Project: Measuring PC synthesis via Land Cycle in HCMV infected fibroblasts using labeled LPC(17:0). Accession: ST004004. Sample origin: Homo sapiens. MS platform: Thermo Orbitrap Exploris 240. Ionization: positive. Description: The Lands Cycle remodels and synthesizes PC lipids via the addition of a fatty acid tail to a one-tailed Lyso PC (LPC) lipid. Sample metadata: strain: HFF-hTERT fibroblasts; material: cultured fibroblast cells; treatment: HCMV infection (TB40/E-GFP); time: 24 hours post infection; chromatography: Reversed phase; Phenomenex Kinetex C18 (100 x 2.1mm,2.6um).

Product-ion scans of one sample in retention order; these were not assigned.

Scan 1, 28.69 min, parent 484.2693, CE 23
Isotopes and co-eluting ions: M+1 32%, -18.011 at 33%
> (73.9931,78)
> (166.8996,82)
> (210.1769,82)
> (237.8279,100)
> (314.8191,91)
> (468.3465,92)

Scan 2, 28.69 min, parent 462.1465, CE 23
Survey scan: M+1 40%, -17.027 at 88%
> (55.9872,90)
> (56.7391,91)
> (83.9683,91)
> (105.6753,96)
> (225.3907,93)
> (234.6006,100)
> (394.0683,99)

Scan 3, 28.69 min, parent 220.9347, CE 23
> (76.0460,19)
> (90.9765,100)
> (93.8557,18)
> (160.9286,21)
> (165.1357,25)
> (185.1778,18)

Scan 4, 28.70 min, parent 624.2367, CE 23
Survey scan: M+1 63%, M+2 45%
> (145.0484,71)
> (183.0992,84)
> (226.0625,81)
> (449.9955,100)
> (493.0816,86)

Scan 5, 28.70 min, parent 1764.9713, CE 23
> (154.4723,98)
> (162.5658,93)
> (185.7598,90)
> (286.7627,87)
> (453.9100,93)
> (478.1685,86)
> (1031.0630,92)
> (1131.3485,100)
> (1321.2512,90)
> (1495.2719,96)

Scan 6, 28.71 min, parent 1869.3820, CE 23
> (186.3523,83)
> (201.0861,93)
> (299.4994,85)
> (353.9632,100)
> (1224.8091,88)

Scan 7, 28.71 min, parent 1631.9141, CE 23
> (226.6232,80)
> (242.7904,86)
> (293.5936,91)
> (298.0343,88)
> (327.3362,86)
> (556.4535,100)
> (1053.3763,96)

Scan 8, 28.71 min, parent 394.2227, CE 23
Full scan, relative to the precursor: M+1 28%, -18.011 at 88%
> (104.0473,63)
> (188.1523,62)
> (253.2937,62)
> (282.0524,71)
> (338.7444,63)
> (373.8503,100)

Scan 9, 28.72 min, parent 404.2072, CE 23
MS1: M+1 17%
> (61.0545,82)
> (164.9622,85)
> (170.1770,98)
> (179.8046,83)
> (194.0454,83)
> (219.7896,100)
> (227.9698,88)
> (228.9782,75)

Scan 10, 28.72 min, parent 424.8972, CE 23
> (63.3120,84)
> (65.6094,90)
> (81.2626,94)
> (83.6761,92)
> (86.7758,100)
> (94.7213,84)
> (142.5693,83)
> (145.3763,94)
> (298.9733,88)
> (300.4215,91)

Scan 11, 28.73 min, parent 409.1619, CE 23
> (152.8735,24)
> (198.9455,26)
> (318.7929,29)
> (409.1624,100)

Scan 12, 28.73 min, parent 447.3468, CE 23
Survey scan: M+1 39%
> (56.9120,51)
> (202.0889,100)
> (231.1816,55)
> (300.1277,51)
> (409.4875,48)
> (445.0710,61)

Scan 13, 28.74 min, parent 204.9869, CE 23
> (88.9781,15)
> (156.0507,10)
> (167.8290,9)
> (204.9870,100)

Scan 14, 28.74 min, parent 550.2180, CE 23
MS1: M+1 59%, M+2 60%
> (107.7265,82)
> (135.5400,100)
> (136.6268,99)
> (180.7506,84)
> (347.7363,91)
> (462.4546,98)
> (501.3642,90)

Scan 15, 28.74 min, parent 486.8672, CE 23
> (115.9874,88)
> (251.8447,96)
> (259.0261,84)
> (299.9250,75)
> (438.0274,100)

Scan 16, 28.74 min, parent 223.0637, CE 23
> (54.8220,19)
> (59.1583,20)
> (78.2985,18)
> (80.0932,18)
> (84.6138,18)
> (223.0635,100)

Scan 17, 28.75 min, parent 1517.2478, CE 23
> (151.4924,71)
> (177.9901,67)
> (180.5360,73)
> (191.0459,65)
> (284.9651,73)
> (475.7720,78)
> (606.1606,71)
> (1389.1793,100)
> (1457.2456,87)

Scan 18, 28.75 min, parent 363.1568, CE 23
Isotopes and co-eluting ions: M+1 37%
> (209.1723,27)
> (233.0538,37)
> (283.2591,29)
> (299.1960,34)
> (363.1569,100)

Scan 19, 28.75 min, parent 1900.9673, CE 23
> (166.0310,60)
> (202.0888,100)
> (374.7016,60)
> (511.5429,67)
> (548.3912,65)
> (645.3480,65)
> (706.0739,66)
> (1049.4403,74)
> (1294.7554,63)
> (1803.7908,58)

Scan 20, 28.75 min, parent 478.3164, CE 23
> (55.3447,100)
> (65.8443,98)
> (84.6981,96)
> (85.4592,79)
> (94.6658,97)
> (95.5904,100)
> (141.8027,79)
> (225.0726,82)
> (314.4430,81)
> (468.2849,81)

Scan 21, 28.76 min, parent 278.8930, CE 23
> (87.9873,93)
> (112.9542,93)
> (148.0793,92)
> (203.2610,100)

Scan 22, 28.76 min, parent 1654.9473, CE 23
> (151.4316,84)
> (237.3026,84)
> (291.5596,94)
> (390.9315,92)
> (572.4691,80)
> (626.3408,100)
> (1100.3566,86)
> (1340.6761,92)
> (1401.5435,100)

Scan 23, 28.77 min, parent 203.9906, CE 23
> (96.0310,16)
> (99.0339,18)
> (117.9076,16)
> (147.0367,17)
> (150.9538,16)
> (151.0669,16)
> (203.9908,100)

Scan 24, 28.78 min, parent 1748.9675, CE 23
> (170.2811,91)
> (181.4494,93)
> (228.9297,84)
> (275.8413,80)
> (289.4010,89)
> (321.7416,85)
> (583.4759,100)
> (618.0893,93)
> (672.8673,89)
> (1458.3085,92)

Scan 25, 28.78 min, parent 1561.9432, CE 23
> (161.9180,100)
> (163.0891,85)
> (200.9217,83)
> (222.3625,87)
> (1161.6395,98)

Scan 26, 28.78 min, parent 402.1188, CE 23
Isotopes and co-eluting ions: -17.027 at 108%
> (54.0644,85)
> (128.9507,87)
> (234.0683,80)
> (253.9244,100)

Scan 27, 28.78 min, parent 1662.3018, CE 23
> (204.2443,93)
> (232.2903,77)
> (458.2837,82)
> (651.0315,92)
> (675.9712,98)
> (1655.6909,100)

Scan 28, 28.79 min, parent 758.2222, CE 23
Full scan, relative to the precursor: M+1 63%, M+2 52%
> (221.0846,11)
> (239.0952,22)
> (281.0507,36)
> (299.0616,100)
> (341.0191,12)
> (355.0700,27)
> (359.0282,37)
> (415.0361,36)
> (429.0885,52)
> (503.1071,48)

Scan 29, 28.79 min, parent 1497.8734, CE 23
> (160.5442,96)
> (167.2736,89)
> (264.3893,83)
> (288.2611,90)
> (440.3720,87)
> (896.7112,100)

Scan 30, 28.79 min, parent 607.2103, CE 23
> (419.9990,94)
> (482.9278,100)
> (507.0805,96)
> (560.3151,88)

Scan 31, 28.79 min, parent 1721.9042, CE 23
> (198.4358,98)
> (228.3054,85)
> (229.5217,93)
> (323.4208,79)
> (343.6005,93)
> (510.3727,83)
> (592.6628,98)
> (592.7236,100)
> (876.2570,100)
> (1387.1338,98)

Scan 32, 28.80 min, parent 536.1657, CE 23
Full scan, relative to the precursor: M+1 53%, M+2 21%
> (73.8944,32)
> (131.1371,29)
> (234.9050,27)
> (276.1411,41)
> (281.0510,32)
> (299.0624,100)
> (382.8846,27)
> (415.0380,45)
> (467.7508,28)
> (503.1090,58)

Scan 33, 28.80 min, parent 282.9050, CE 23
> (107.1149,80)
> (133.0705,100)

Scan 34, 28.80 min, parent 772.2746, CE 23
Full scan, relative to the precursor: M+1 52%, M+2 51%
> (80.9478,100)
> (82.0630,63)
> (114.8892,71)
> (130.1652,63)
> (239.0952,82)
> (281.7498,78)
> (513.2977,71)
> (561.3509,66)
> (718.9194,82)
> (757.9427,67)

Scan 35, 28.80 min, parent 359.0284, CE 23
> (55.7684,80)
> (71.5114,70)
> (84.9732,74)
> (85.1320,81)
> (86.6157,70)
> (94.4705,74)
> (95.2917,67)
> (97.1942,100)
> (175.1058,85)
> (221.9766,74)

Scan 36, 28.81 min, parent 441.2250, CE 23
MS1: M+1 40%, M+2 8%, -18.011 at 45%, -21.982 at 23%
> (86.9642,5)
> (127.8622,6)
> (142.9301,5)
> (199.8231,5)
> (224.0341,5)
> (402.9748,5)
> (441.2246,100)

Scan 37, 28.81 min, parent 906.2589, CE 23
> (190.0978,21)
> (203.0853,100)
> (204.9276,27)
> (355.0699,43)
> (429.0895,39)
> (592.2329,19)
> (677.2286,25)
> (747.0447,26)
> (818.5865,23)
> (873.7791,19)

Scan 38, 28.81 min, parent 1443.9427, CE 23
> (182.9138,76)
> (185.0522,67)
> (232.9117,84)
> (410.9047,77)
> (475.8406,100)
> (972.0759,87)
> (994.1542,84)

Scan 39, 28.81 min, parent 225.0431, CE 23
> (52.9723,31)
> (202.0514,33)
> (225.0428,100)

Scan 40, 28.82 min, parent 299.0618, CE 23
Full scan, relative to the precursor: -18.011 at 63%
> (158.8183,97)
> (198.1231,77)
> (213.0941,92)
> (299.0635,100)

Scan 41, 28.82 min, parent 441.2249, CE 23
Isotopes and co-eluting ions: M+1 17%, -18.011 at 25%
> (128.0083,56)
> (160.9397,56)
> (202.0889,100)
> (213.9045,62)
> (262.7320,55)
> (343.3790,57)
> (429.7670,59)

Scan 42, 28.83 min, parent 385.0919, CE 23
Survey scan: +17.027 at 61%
> (58.9869,11)
> (68.8942,11)
> (79.8822,13)
> (111.1300,11)
> (163.8647,11)
> (209.1783,13)
> (385.0914,100)

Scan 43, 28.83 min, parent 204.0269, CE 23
> (46.0292,12)
> (135.1112,12)
> (156.9317,12)
> (185.1565,11)
> (201.7689,13)
> (204.0267,100)

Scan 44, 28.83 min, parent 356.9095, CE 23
> (80.9040,100)
> (96.9871,91)
> (170.1647,97)
> (227.2225,96)

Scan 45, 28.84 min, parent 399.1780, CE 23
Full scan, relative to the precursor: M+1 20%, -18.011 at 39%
> (71.0695,2)
> (78.9355,2)
> (267.9166,2)
> (318.7402,2)
> (373.0660,3)
> (376.2314,2)
> (376.7523,2)
> (399.1777,100)

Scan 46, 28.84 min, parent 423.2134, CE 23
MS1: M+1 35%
> (55.2113,11)
> (55.5399,11)
> (65.5878,10)
> (76.7073,11)
> (108.5816,10)
> (114.5104,12)
> (158.7897,10)
> (176.6011,11)
> (275.1253,12)
> (423.2135,100)

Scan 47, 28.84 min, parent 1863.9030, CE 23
> (167.7222,86)
> (296.4965,82)
> (378.2063,84)
> (593.7397,89)
> (694.0836,81)
> (797.1609,96)
> (940.7711,100)
> (1609.4163,97)

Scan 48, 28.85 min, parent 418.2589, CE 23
> (72.0902,90)
> (72.5031,98)
> (88.2792,98)
> (104.7057,84)
> (110.2880,82)
> (166.3740,90)
> (201.7191,89)
> (284.9356,88)
> (398.5300,100)
> (412.6107,100)

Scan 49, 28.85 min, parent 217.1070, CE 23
> (61.9282,21)
> (71.0598,24)
> (155.0707,29)
> (217.1084,100)

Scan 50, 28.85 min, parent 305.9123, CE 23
> (58.8926,61)
> (123.1244,52)
> (124.9560,58)
> (183.1533,54)
> (195.2156,49)
> (202.0657,78)
> (202.0889,100)

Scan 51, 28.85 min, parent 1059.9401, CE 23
> (265.2249,83)
> (424.2735,90)
> (474.0257,86)
> (560.6270,84)
> (675.2377,100)
> (852.0833,93)

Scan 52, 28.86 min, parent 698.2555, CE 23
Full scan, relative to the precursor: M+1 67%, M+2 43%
> (80.0493,29)
> (119.1610,29)
> (170.8288,30)
> (176.0856,29)
> (201.8156,29)
> (221.0848,38)
> (239.0944,41)
> (295.1031,100)
> (369.1229,40)
> (495.5797,38)

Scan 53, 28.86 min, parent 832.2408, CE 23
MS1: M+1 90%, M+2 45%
> (221.0853,19)
> (239.0952,11)
> (281.0514,19)
> (299.0621,43)
> (355.0696,100)
> (356.3468,11)
> (359.0286,12)
> (415.0385,20)
> (429.0881,13)
> (463.5070,11)

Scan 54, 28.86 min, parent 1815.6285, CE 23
> (185.1463,91)
> (187.5272,100)
> (201.4094,76)
> (280.5132,88)
> (393.4579,81)
> (462.5423,86)
> (520.5467,84)
> (563.5843,78)
> (634.5373,79)
> (1029.0879,94)

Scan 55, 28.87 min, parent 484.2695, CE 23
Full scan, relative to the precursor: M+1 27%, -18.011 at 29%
> (79.1109,83)
> (88.9946,95)
> (203.0709,76)
> (225.8811,90)
> (313.1606,83)
> (343.7778,81)
> (446.3855,100)
> (450.5087,83)

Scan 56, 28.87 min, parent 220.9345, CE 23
> (90.9766,100)
> (111.8570,16)

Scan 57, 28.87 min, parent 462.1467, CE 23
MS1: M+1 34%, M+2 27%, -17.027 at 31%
> (54.0117,84)
> (71.0695,90)
> (73.9493,90)
> (138.1416,84)
> (411.3500,86)
> (415.7556,83)
> (422.5177,100)

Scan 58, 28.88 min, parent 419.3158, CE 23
> (53.9453,88)
> (76.0413,91)
> (166.9582,91)
> (203.7883,100)
> (238.8567,89)

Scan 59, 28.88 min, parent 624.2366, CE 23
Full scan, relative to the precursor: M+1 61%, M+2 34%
> (86.9829,93)
> (173.0893,93)
> (226.1983,98)
> (463.2393,100)
> (535.0220,96)
> (621.1450,89)

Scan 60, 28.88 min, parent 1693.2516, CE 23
> (211.2381,94)
> (256.0148,98)
> (288.0103,91)
> (361.1508,94)
> (366.3615,97)
> (662.5948,88)
> (718.3790,97)
> (1024.8774,98)
> (1124.7863,100)
> (1662.2654,96)

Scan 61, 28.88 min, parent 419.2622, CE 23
> (143.0495,69)
> (163.1478,63)
> (202.0655,100)
> (206.0311,68)
> (265.3312,60)
> (266.2180,60)
> (285.8354,64)
> (293.1779,67)
> (333.7620,62)
> (358.0684,56)

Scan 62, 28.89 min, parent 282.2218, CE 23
> (53.5423,44)
> (53.7104,35)
> (60.4434,36)
> (73.9856,42)
> (95.5528,36)
> (103.0973,34)
> (114.5957,42)
> (150.3756,36)
> (282.2216,100)

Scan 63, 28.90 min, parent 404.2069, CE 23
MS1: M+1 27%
> (50.6995,90)
> (55.1753,100)
> (71.3157,92)
> (82.6681,93)
> (134.5818,93)
> (139.1234,89)
> (156.3382,94)

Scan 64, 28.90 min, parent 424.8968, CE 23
> (62.0741,82)
> (119.1008,78)
> (239.2592,83)
> (313.3636,100)
> (330.9160,96)

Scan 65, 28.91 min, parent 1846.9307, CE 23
> (157.9081,78)
> (168.7737,81)
> (173.0962,79)
> (253.8939,78)
> (334.6649,97)
> (377.5550,95)
> (385.5082,83)
> (420.0078,80)
> (1167.4078,100)
> (1491.0170,94)

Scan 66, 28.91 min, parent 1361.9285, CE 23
> (340.4290,100)

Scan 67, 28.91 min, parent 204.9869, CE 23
> (88.9783,19)
> (95.0765,10)
> (199.7641,11)
> (202.0391,10)
> (204.9870,100)

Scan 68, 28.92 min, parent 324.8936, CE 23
> (50.2410,79)
> (56.8195,88)
> (68.1143,76)
> (70.1226,86)
> (114.8197,83)
> (118.6427,82)
> (131.3131,91)
> (139.6870,81)
> (296.4855,100)
> (307.2047,96)

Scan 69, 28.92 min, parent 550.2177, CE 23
> (82.8851,81)
> (86.1041,100)
> (94.9835,73)
> (170.9069,81)
> (200.9588,80)
> (291.0712,84)

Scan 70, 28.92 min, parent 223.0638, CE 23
> (118.1482,15)
> (128.8251,12)
> (128.8785,14)
> (130.9453,14)
> (202.0658,25)
> (202.8711,12)
> (223.0642,100)

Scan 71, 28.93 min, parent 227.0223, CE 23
> (56.9496,75)
> (165.0957,75)
> (174.8273,100)
> (224.2106,95)

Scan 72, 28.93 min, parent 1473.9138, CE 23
> (317.2338,84)
> (431.8703,80)
> (619.6620,89)
> (1381.3773,100)

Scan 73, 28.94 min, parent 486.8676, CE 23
> (135.0000,96)
> (163.9188,83)
> (318.9139,100)
> (335.1457,91)

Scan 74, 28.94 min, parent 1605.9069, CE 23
> (210.5025,85)
> (269.8643,83)
> (301.1052,85)
> (377.9456,91)
> (424.3033,87)
> (483.9586,88)
> (532.0735,99)
> (1070.9375,85)
> (1079.6279,98)
> (1257.2399,100)

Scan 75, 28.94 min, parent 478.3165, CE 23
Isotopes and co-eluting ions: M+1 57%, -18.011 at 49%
> (72.9859,85)
> (194.0372,90)
> (199.0840,92)
> (216.8787,100)
> (224.2416,92)

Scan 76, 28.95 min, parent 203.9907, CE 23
> (88.9780,20)
> (119.0823,16)
> (203.9907,100)

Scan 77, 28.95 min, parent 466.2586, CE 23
> (67.2212,56)
> (78.3128,62)
> (83.8493,49)
> (105.3618,47)
> (118.2078,69)
> (121.0495,50)
> (140.5561,54)
> (142.7155,52)
> (202.0890,100)

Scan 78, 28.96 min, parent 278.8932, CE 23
> (64.9870,98)
> (114.9284,99)
> (184.1387,100)

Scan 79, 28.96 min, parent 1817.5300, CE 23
> (200.6952,88)
> (346.1238,83)
> (378.6912,82)
> (567.2072,85)
> (1163.4238,89)
> (1550.3751,94)
> (1794.2295,100)

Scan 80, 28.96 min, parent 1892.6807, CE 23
> (198.3158,66)
> (202.0887,100)
> (255.7591,62)
> (291.3205,71)
> (418.2545,68)
> (616.4886,62)
> (672.4025,76)
> (982.4421,70)
> (1000.3486,71)
> (1468.1372,78)

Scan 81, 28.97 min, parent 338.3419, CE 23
> (52.9987,31)
> (56.0031,29)
> (60.9135,33)
> (118.9467,27)
> (186.2286,29)
> (241.2533,29)
> (338.3429,100)

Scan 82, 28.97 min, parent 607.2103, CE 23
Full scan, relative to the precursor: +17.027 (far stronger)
> (77.0499,50)
> (112.8452,54)
> (178.0431,48)
> (198.8587,58)
> (202.0889,100)

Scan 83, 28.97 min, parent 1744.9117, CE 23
> (157.2980,93)
> (159.6065,83)
> (226.2616,81)
> (555.3880,76)
> (605.9294,68)
> (876.8723,75)
> (1359.4158,100)
> (1395.4602,76)

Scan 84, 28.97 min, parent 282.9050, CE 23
> (111.8990,91)
> (211.0689,91)
> (221.0796,100)

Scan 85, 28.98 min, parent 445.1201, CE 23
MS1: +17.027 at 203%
> (116.0271,49)
> (202.0890,89)
> (245.1451,41)
> (359.0284,100)

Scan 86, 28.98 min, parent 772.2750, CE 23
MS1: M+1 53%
> (101.9796,82)
> (101.9841,86)
> (110.0552,85)
> (152.1656,82)
> (376.3904,96)
> (378.3695,96)
> (557.2722,100)

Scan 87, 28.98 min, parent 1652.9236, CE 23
> (158.7765,89)
> (163.3284,86)
> (239.4017,89)
> (310.2402,99)
> (1006.8444,89)
> (1177.3157,100)
> (1368.8712,92)

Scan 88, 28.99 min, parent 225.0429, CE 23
> (124.0805,31)
> (225.0427,100)

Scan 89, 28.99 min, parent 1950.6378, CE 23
> (194.6144,67)
> (302.2249,73)
> (311.8158,73)
> (416.9301,69)
> (464.5367,69)
> (632.2776,81)
> (642.4677,76)
> (728.0049,75)
> (1193.7603,78)
> (1806.9358,100)

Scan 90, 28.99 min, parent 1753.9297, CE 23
> (170.0825,78)
> (225.7584,96)
> (229.6420,82)
> (295.4493,85)
> (489.2787,85)
> (557.0625,82)
> (1142.9484,88)
> (1438.7449,85)
> (1550.9938,100)

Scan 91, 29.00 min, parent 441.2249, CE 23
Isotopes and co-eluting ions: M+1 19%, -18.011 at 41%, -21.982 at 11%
> (169.0454,5)
> (213.8024,4)
> (214.7878,4)
> (383.0932,4)
> (384.7029,5)
> (398.3346,4)
> (441.2245,100)

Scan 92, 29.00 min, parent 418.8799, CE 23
> (61.8418,100)
> (69.4652,88)
> (76.4106,84)
> (79.2797,100)
> (112.5408,85)
> (144.7117,78)
> (177.0685,90)
> (193.1771,88)
> (244.3447,83)
> (293.7148,84)

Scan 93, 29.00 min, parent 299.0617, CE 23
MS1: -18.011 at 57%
> (77.0884,93)
> (103.1235,99)
> (158.8955,99)
> (196.7757,100)

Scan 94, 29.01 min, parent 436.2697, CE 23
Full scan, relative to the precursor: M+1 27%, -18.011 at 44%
> (52.5135,73)
> (55.4152,72)
> (60.5564,72)
> (63.9163,100)
> (65.5097,78)
> (74.6784,77)
> (83.1480,71)
> (89.7964,80)
> (403.6791,76)

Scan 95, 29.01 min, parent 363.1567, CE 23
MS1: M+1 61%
> (233.0543,39)
> (255.2838,22)
> (305.1017,21)
> (350.3361,22)
> (363.1568,100)

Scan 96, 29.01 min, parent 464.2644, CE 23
> (75.0118,90)
> (124.1495,99)
> (126.8781,100)
> (359.3406,81)

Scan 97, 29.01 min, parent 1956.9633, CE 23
> (201.8922,98)
> (236.5806,86)
> (359.3456,87)
> (376.1116,88)
> (422.8806,88)
> (632.4922,92)
> (672.2804,90)
> (1011.3488,87)
> (1018.8863,89)
> (1747.9524,100)

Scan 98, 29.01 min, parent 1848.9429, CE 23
> (198.1684,80)
> (205.8380,95)
> (404.8843,94)
> (1670.5620,100)

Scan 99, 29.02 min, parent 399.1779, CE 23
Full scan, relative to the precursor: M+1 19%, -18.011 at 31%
> (57.0326,3)
> (224.8232,2)
> (281.0112,3)
> (399.1778,100)

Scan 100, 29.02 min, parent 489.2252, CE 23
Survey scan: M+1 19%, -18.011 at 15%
> (78.9666,8)
> (165.8652,8)
> (259.2651,8)
> (379.3125,7)
> (400.9861,7)
> (430.6942,8)
> (471.2144,8)
> (489.2246,100)

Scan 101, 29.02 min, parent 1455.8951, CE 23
> (215.8673,72)
> (266.2045,81)
> (297.2123,76)
> (382.9204,100)
> (441.7347,80)
> (561.6308,74)
> (659.9652,97)

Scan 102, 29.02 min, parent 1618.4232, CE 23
> (169.5033,82)
> (223.5011,75)
> (359.2494,95)
> (556.8511,85)
> (562.8069,81)
> (1558.9283,100)

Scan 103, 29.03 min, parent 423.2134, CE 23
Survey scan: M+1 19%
> (200.8615,10)
> (214.8031,9)
> (296.0077,9)
> (423.2138,100)

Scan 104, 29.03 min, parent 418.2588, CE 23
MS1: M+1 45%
> (65.9953,71)
> (73.9522,58)
> (117.0155,65)
> (254.8065,64)
> (350.8938,100)
> (407.9094,68)

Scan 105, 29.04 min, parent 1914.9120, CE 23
> (165.2997,74)
> (248.5130,72)
> (415.6402,77)
> (502.3834,84)
> (524.9726,84)
> (679.0191,81)
> (854.2376,90)
> (903.4013,83)
> (1035.4403,100)

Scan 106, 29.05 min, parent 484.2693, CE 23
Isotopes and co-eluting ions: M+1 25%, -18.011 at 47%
> (159.1339,80)
> (160.0077,80)
> (204.8368,80)
> (424.7236,92)
> (462.9364,100)
> (468.9566,89)

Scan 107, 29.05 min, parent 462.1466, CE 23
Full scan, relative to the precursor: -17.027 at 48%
> (53.0663,87)
> (89.9757,100)
> (135.0149,94)
> (223.8371,94)
> (263.0188,84)

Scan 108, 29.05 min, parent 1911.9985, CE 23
> (159.8613,78)
> (173.0806,84)
> (222.3185,77)
> (230.8740,83)
> (234.2890,95)
> (253.9444,74)
> (473.4455,81)
> (990.8106,100)
> (1459.0853,87)

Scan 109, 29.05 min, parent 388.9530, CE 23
> (100.9749,88)
> (167.0513,97)
> (182.0575,100)
> (182.2141,93)
> (378.4089,90)

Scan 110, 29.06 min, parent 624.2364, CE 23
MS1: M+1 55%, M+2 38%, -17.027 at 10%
> (144.1872,72)
> (271.8890,85)
> (317.3818,72)
> (456.9117,82)
> (550.0640,100)

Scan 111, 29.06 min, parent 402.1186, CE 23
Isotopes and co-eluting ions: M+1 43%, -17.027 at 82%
> (154.0010,89)
> (173.8401,86)
> (298.0420,92)
> (330.0076,94)
> (345.9880,100)

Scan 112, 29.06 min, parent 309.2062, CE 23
> (53.8622,87)
> (84.4013,95)
> (92.8271,95)
> (105.2586,100)
> (109.6097,85)
> (126.4265,82)
> (138.6498,88)
> (144.7839,86)
> (164.7385,94)
> (182.8116,96)

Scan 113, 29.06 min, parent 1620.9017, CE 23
> (168.9495,87)
> (180.7303,99)
> (192.6502,91)
> (202.1581,88)
> (232.7806,100)
> (247.3500,91)
> (370.9271,100)
> (460.7135,90)
> (894.0006,91)
> (1311.1619,95)

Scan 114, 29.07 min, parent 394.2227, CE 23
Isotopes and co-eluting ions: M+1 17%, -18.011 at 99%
> (59.0284,90)
> (73.9637,91)
> (81.8789,100)
> (92.9378,97)
> (356.1771,93)

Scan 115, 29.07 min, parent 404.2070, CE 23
> (54.3777,78)
> (67.0243,80)
> (101.6055,83)
> (108.7318,100)
> (109.3997,86)
> (110.2704,88)
> (121.5855,85)
> (234.3937,87)
> (381.7612,98)

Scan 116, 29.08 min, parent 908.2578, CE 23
> (104.9826,100)
> (141.1488,98)
> (169.1655,90)
> (338.2545,98)

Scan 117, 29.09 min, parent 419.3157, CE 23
> (63.0257,79)
> (67.8907,100)
> (101.8573,90)
> (145.9108,87)
> (157.1933,85)
> (184.0276,79)
> (230.9840,80)
> (364.9359,87)
> (398.0486,83)

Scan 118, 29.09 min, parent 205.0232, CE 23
> (62.9726,10)
> (79.9578,9)
> (91.8822,8)
> (101.0861,8)
> (106.0105,10)
> (171.0113,8)
> (205.0230,100)
